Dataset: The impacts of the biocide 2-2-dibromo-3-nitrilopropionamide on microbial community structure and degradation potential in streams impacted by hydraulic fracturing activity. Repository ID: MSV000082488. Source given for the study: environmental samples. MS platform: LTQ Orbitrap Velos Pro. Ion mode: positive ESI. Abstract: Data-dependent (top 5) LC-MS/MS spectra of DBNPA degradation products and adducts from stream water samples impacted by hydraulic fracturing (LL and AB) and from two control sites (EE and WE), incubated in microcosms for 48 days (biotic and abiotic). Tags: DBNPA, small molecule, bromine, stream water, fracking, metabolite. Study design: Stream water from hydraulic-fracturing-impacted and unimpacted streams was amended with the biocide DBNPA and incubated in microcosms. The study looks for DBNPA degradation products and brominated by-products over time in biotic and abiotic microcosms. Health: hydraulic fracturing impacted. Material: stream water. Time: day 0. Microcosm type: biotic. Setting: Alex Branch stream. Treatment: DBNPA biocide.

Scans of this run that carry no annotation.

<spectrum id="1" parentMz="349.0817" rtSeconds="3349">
<mzs>303.040 304.024 321.051 322.034 331.071 349.082</mzs>
<intensities>41 90 140 999 31 46</intensities>
</spectrum>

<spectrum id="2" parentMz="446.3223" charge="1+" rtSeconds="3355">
<mzs>123.970 186.127 215.127 231.958 253.103 271.113 304.018 327.138 333.344 337.033 345.147 401.174 401.262 405.200 410.795 414.187 417.250 428.056 429.071 429.271</mzs>
<intensities>60 60 86 61 70 62 114 115 52 56 107 999 104 61 60 63 65 102 149 85</intensities>
</spectrum>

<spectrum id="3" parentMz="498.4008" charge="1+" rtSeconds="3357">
<mzs>152.880 223.750 254.303 329.040 331.258 336.222 337.213 338.859 349.128 353.153 354.239 382.233 391.745 392.246 406.086 426.984 454.348 454.976 462.757 468.480 479.124 480.987 481.131 481.303 482.287</mzs>
<intensities>52 53 51 57 52 115 162 52 60 63 79 70 350 104 70 60 272 62 48 72 68 99 999 405 64</intensities>
</spectrum>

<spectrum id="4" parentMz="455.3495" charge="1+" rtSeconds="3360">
<mzs>209.165 210.149 210.168 211.152 226.191 227.195 327.284 336.228 337.232 418.326 436.336 437.339 455.349</mzs>
<intensities>253 64 229 63 80 78 43 86 230 82 944 105 999</intensities>
</spectrum>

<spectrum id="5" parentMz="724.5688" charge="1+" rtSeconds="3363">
<mzs>309.191 505.103 506.106 523.114 524.117 616.171 650.898 679.117 679.411 696.132 706.201 706.456</mzs>
<intensities>30 123 250 407 999 196 45 34 401 31 36 129</intensities>
</spectrum>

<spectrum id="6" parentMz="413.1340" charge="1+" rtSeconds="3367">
<mzs>100.940 105.124 115.095 138.986 149.877 159.115 164.858 175.002 182.821 218.796 221.119 230.139 287.893 306.076 325.313 326.662 335.362 369.081 378.118 386.068 395.069 396.069 396.127 397.055 397.074 405.297</mzs>
<intensities>33 36 33 42 42 41 32 57 38 37 40 38 36 118 46 37 36 118 49 115 42 999 532 50 69 41</intensities>
</spectrum>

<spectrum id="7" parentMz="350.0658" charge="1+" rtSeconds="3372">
<mzs>304.024 322.034 350.066</mzs>
<intensities>100 999 405</intensities>
</spectrum>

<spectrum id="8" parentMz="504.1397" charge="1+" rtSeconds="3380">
<mzs>265.108 369.239 371.228 395.068 411.061 411.098 412.046 441.189 458.136 459.076 459.139 459.202 459.280 485.077 486.084 486.106 487.094</mzs>
<intensities>55 31 46 48 111 107 103 493 60 34 625 145 999 235 113 108 113</intensities>
</spectrum>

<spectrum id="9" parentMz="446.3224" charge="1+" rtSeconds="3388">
<mzs>159.101 174.027 179.065 183.864 188.961 215.128 233.138 242.999 248.768 253.102 254.173 256.112 271.113 306.924 307.745 308.382 314.819 327.137 345.148 379.899 401.174 403.032 410.379 427.672 428.040 428.062 429.072 429.268 432.910</mzs>
<intensities>52 31 37 32 31 70 130 32 35 61 35 33 75 36 39 36 35 136 102 33 999 36 34 44 51 53 142 64 33</intensities>
</spectrum>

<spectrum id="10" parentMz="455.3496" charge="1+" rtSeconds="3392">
<mzs>209.165 210.149 210.168 211.152 226.191 227.195 327.284 336.228 337.232 418.326 436.336 437.339 455.349</mzs>
<intensities>234 66 216 58 78 74 37 75 211 74 999 128 885</intensities>
</spectrum>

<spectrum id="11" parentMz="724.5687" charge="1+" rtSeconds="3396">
<mzs>384.170 453.332 459.904 483.153 505.104 506.106 523.114 524.117 549.269 606.298 616.172 650.900 651.398 679.411 699.623 706.203 706.458 715.419</mzs>
<intensities>44 34 30 30 120 244 351 999 32 31 132 67 36 454 30 46 74 40</intensities>
</spectrum>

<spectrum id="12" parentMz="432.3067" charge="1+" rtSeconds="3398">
<mzs>267.123 320.920 322.916 332.197 333.201 387.090 387.173 387.195 413.291 414.080 414.232 414.911</mzs>
<intensities>45 84 36 93 49 157 82 219 38 999 179 70</intensities>
</spectrum>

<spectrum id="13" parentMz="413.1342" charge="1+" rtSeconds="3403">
<mzs>175.002 271.166 272.169 296.233 305.116 306.076 323.081 324.086 335.991 341.180 342.093 368.078 369.079 370.090 378.116 382.205 385.080 385.167 386.070 395.066 396.069 396.127 396.421 397.073 404.289 404.785 405.284</mzs>
<intensities>48 77 119 31 85 204 34 47 39 43 36 39 172 35 146 59 58 37 67 821 995 999 31 76 50 99 61</intensities>
</spectrum>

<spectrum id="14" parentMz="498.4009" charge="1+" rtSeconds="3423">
<mzs>137.084 171.989 215.128 216.130 233.246 242.091 272.243 336.683 337.212 338.972 341.704 382.233 391.743 392.246 414.862 436.262 438.749 446.389 454.167 454.272 454.346 455.085 455.326 463.292 464.724 475.444 480.985 481.128 481.302 481.337 482.107 482.283 489.590</mzs>
<intensities>57 61 98 134 67 71 61 62 286 64 61 237 414 153 68 999 75 60 108 363 278 86 96 132 73 61 308 842 735 100 179 82 67</intensities>
</spectrum>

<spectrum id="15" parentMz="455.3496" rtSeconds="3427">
<mzs>209.165 210.149 210.168 211.152 226.191 227.195 327.282 336.228 337.232 418.326 436.336 437.339 455.349</mzs>
<intensities>222 63 222 57 77 70 49 74 211 71 883 89 999</intensities>
</spectrum>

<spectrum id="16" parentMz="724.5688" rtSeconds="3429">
<mzs>505.102 506.107 523.113 524.117 616.170 650.903 679.411 706.204</mzs>
<intensities>116 276 450 999 102 56 411 68</intensities>
</spectrum>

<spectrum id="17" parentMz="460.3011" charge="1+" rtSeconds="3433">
<mzs>354.076 372.087 415.254 433.118 441.793 442.088 442.111 443.105</mzs>
<intensities>77 31 999 32 47 34 67 30</intensities>
</spectrum>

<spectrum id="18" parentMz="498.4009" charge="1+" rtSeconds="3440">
<mzs>215.128 435.260 453.270 453.346 480.130</mzs>
<intensities>44 149 83 999 138</intensities>
</spectrum>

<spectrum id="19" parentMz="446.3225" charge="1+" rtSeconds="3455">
<mzs>145.035 158.041 159.102 179.065 228.160 233.138 250.104 262.191 303.917 310.188 319.384 326.755 327.138 337.203 345.149 347.849 357.235 368.953 377.459 401.174 428.059 429.071 429.267 430.089</mzs>
<intensities>44 43 67 85 53 124 38 40 43 40 40 37 122 41 127 153 41 45 41 999 61 166 111 131</intensities>
</spectrum>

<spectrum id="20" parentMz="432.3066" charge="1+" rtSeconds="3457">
<mzs>267.122 320.919 322.916 387.090 387.194 414.080</mzs>
<intensities>42 70 44 146 294 999</intensities>
</spectrum>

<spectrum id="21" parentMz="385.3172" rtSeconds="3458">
<mzs>120.024 175.002 202.049 226.144 234.177 240.160 275.965 277.004 334.727 335.197 350.066 353.207 357.058 357.087 367.092 367.223 368.077</mzs>
<intensities>30 113 52 51 31 54 31 49 73 33 91 317 106 59 202 133 999</intensities>
</spectrum>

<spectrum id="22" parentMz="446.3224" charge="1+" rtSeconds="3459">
<mzs>120.024 203.118 209.165 221.128 241.813 253.156 255.170 269.149 270.135 273.180 291.191 305.187 334.025 336.227 350.208 354.239 367.926 383.660 384.072 387.164 391.112 397.199 402.080 402.177 403.129 419.778 419.815 420.065 429.071 429.112 429.223 429.286 430.077 430.271 431.086 438.315</mzs>
<intensities>59 106 69 46 42 62 179 109 46 100 76 78 41 67 57 64 43 44 50 48 42 46 46 303 82 44 68 49 724 46 383 999 91 65 113 56</intensities>
</spectrum>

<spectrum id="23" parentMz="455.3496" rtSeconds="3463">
<mzs>209.165 210.149 210.168 211.152 226.191 227.195 327.284 336.228 337.232 418.326 436.336 437.339 455.349</mzs>
<intensities>237 59 220 58 80 72 39 78 207 72 876 85 999</intensities>
</spectrum>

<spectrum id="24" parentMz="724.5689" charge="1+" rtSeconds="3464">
<mzs>254.735 283.183 301.742 339.108 428.288 466.099 505.103 506.106 523.114 524.116 524.155 616.172 635.798 640.236 650.900 651.407 679.120 679.411 706.208 706.459 708.086</mzs>
<intensities>37 36 33 43 38 31 92 204 401 999 43 106 36 35 100 54 50 407 59 74 36</intensities>
</spectrum>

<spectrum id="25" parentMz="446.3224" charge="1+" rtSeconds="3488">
<mzs>139.036 148.191 197.242 203.118 205.134 210.150 219.112 221.128 231.926 253.156 255.170 256.154 269.148 273.180 282.879 290.980 291.194 295.279 305.188 319.250 336.229 348.228 350.208 354.240 357.386 402.178 403.129 415.212 421.379 429.071 429.113 429.223 429.286 431.085 438.111 438.829</mzs>
<intensities>63 50 59 119 63 69 52 61 52 66 167 70 53 101 57 53 91 51 68 56 86 65 59 76 51 279 149 61 51 664 74 507 999 187 64 173</intensities>
</spectrum>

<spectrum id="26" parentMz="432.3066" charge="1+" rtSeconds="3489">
<mzs>267.123 320.919 322.916 387.090 387.174 387.195 414.080</mzs>
<intensities>72 103 77 152 96 362 999</intensities>
</spectrum>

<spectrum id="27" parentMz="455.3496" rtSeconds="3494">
<mzs>209.165 210.149 210.168 211.152 226.191 227.195 327.284 336.228 337.232 418.326 436.336 437.339 455.349</mzs>
<intensities>232 62 219 57 77 71 35 82 228 77 956 105 999</intensities>
</spectrum>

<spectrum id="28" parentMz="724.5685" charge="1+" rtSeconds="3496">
<mzs>476.946 505.104 506.109 523.115 524.119 547.913 616.174 650.906 679.414 683.214 706.205</mzs>
<intensities>33 83 293 465 999 30 155 51 415 39 62</intensities>
</spectrum>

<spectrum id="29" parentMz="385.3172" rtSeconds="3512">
<mzs>175.003 202.050 210.079 226.144 234.178 240.160 334.728 335.196 350.066 353.207 357.059 357.087 367.092 367.187 367.223 368.076 368.254</mzs>
<intensities>60 48 33 89 40 122 108 84 96 566 107 49 247 41 270 999 34</intensities>
</spectrum>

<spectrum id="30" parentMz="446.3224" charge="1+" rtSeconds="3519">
<mzs>115.044 121.987 159.101 161.092 171.056 174.198 179.065 204.150 233.138 276.063 309.130 309.850 311.239 324.317 324.329 327.138 330.079 345.149 347.850 367.925 373.960 383.084 383.207 401.071 401.174 425.065 428.041 428.062 429.070 429.270 430.090</mzs>
<intensities>41 36 86 36 38 38 75 33 157 39 59 35 50 41 36 159 46 141 231 68 40 53 61 46 999 52 46 47 210 90 97</intensities>
</spectrum>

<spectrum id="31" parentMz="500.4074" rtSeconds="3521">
<mzs>149.064 174.848 188.067 194.038 209.166 212.104 311.755 322.116 335.235 337.214 355.225 369.239 377.115 383.238 385.257 390.300 405.655 412.170 416.884 424.974 455.088 455.350 464.296 481.932 481.991 482.127 482.301 482.327 483.367</mzs>
<intensities>114 147 139 130 178 137 131 118 150 409 358 222 799 267 130 140 126 142 177 136 272 296 182 135 275 346 396 999 373</intensities>
</spectrum>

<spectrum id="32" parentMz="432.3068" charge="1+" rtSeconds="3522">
<mzs>267.122 320.919 322.916 332.197 333.201 386.087 387.090 387.195 414.080 414.231</mzs>
<intensities>96 75 41 87 51 41 300 606 999 47</intensities>
</spectrum>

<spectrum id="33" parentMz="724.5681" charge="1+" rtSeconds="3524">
<mzs>223.206 267.106 269.957 276.889 368.973 403.803 414.813 431.839 431.852 471.971 477.919 507.106 520.063 523.115 524.117 525.120 556.311 556.814 564.346 580.653 583.432 637.437 657.874 680.413 681.496 689.452 707.053 707.469 722.838</mzs>
<intensities>63 57 62 65 69 66 77 60 65 58 60 94 60 96 266 399 999 79 71 56 67 62 58 392 107 90 145 442 67</intensities>
</spectrum>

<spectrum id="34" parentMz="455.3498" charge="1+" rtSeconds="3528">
<mzs>209.165 210.149 210.168 211.152 226.191 227.195 327.284 336.228 337.232 418.326 436.336 437.339 455.349</mzs>
<intensities>236 61 222 57 78 73 38 83 225 79 908 83 999</intensities>
</spectrum>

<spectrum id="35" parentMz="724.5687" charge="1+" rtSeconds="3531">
<mzs>265.809 351.934 352.061 379.843 384.172 505.108 506.109 523.116 524.119 578.426 616.173 650.904 651.411 654.178 679.413 681.218 692.443 699.747 706.208 706.459 715.166</mzs>
<intensities>37 33 32 34 41 116 296 476 999 32 82 57 48 33 479 34 35 37 80 78 34</intensities>
</spectrum>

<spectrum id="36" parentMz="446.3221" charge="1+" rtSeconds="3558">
<mzs>128.132 132.890 136.070 146.089 159.102 179.064 184.880 194.949 220.130 233.138 255.316 271.112 304.701 309.127 318.150 321.757 322.906 327.138 345.148 347.850 372.066 380.371 383.088 383.208 401.174 401.211 401.288 419.164 428.040 428.055 429.070 429.269 430.089</mzs>
<intensities>31 34 33 33 61 49 31 33 39 118 34 66 36 58 35 38 33 115 125 113 38 33 46 73 999 57 31 98 51 50 160 72 97</intensities>
</spectrum>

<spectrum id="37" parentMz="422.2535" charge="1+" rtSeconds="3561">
<mzs>168.922 178.999 179.071 276.124 277.971 281.090 300.302 352.827 361.154 377.113 377.659 404.056 408.470 415.983</mzs>
<intensities>32 33 32 37 35 35 34 32 39 999 30 31 39 31</intensities>
</spectrum>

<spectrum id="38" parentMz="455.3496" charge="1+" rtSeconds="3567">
<mzs>209.165 210.149 210.168 211.152 226.191 227.195 327.284 336.228 337.232 418.326 436.336 437.339 455.349</mzs>
<intensities>234 62 224 59 77 71 39 83 229 81 992 87 999</intensities>
</spectrum>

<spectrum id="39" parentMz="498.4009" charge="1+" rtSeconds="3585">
<mzs>148.916 198.157 205.219 215.139 241.153 254.258 272.197 337.212 351.192 354.239 355.224 368.218 368.359 382.233 385.319 391.743 392.244 392.747 445.284 454.290 454.347 455.322 463.291 474.575 480.987 481.104 481.262 481.301</mzs>
<intensities>38 35 31 31 57 32 97 217 63 114 97 50 42 217 63 178 43 32 60 80 208 99 249 33 89 76 36 999</intensities>
</spectrum>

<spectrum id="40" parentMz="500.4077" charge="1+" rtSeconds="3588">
<mzs>138.130 162.986 173.977 177.064 181.827 182.875 232.056 245.853 338.215 355.243 369.240 377.114 383.237 384.299 401.419 403.344 407.488 446.282 455.298 455.348 464.297 482.099 482.304 483.283 485.551 491.703</mzs>
<intensities>41 46 62 43 45 60 55 50 156 68 56 76 173 48 50 49 64 97 59 87 178 95 999 76 51 54</intensities>
</spectrum>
